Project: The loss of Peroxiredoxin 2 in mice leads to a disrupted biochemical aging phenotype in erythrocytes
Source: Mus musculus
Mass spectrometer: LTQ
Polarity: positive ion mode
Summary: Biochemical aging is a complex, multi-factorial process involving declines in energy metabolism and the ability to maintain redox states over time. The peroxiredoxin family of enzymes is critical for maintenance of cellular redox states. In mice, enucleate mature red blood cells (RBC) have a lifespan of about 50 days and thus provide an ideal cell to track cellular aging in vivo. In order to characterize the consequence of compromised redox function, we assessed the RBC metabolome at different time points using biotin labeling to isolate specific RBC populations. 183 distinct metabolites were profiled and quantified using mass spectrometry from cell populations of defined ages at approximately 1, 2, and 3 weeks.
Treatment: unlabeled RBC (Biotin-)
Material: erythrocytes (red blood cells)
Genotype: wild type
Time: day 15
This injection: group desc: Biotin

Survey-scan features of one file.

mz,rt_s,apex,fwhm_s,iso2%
597.0,289,1.1e5,3,-
722.7,289,9.9e4,2,-
604.3,289,9.8e4,2,-
914.3,289,9.2e4,1,-
903.4,289,9.1e4,2,-
743.9,290,2.4e5,1,-
622.9,290,2.4e5,2,-
735.1,290,2.3e5,1,-
601.1,290,2.0e5,4,-
740.3,290,1.4e5,2,-
621.6,290,9.2e4,3,-
612.9,290,8.9e4,4,-
637.6,290,3.3e5,2,-
630.4,290,3.1e5,3,-
632.1,290,2.9e5,2,-
631.2,290,2.8e5,2,-
753.4,290,2.7e5,3,-
770.4,290,2.4e5,1,30
761.6,290,2.3e5,2,-
639.3,290,2.1e5,2,-
627.5,290,1.7e5,1,-
752.6,290,1.4e5,2,-
745.5,290,1.3e5,2,-
555.5,290,1.2e5,2,-
757.8,290,1.1e5,2,-
640.0,290,1.1e5,2,-
622.2,290,9.0e4,2,-
645.0,291,3.6e5,2,-
653.0,291,2.4e5,2,-
653.8,291,1.8e5,3,-
646.6,291,1.7e5,2,-
635.1,291,1.3e5,3,-
562.4,291,1.1e5,2,-
643.6,291,9.8e4,2,-
650.3,291,9.8e4,1,-
636.4,291,9.5e4,3,-
642.3,291,9.4e4,2,-
652.4,291,3.5e5,1,-
574.9,291,2.4e5,2,-
660.6,291,2.2e5,2,-
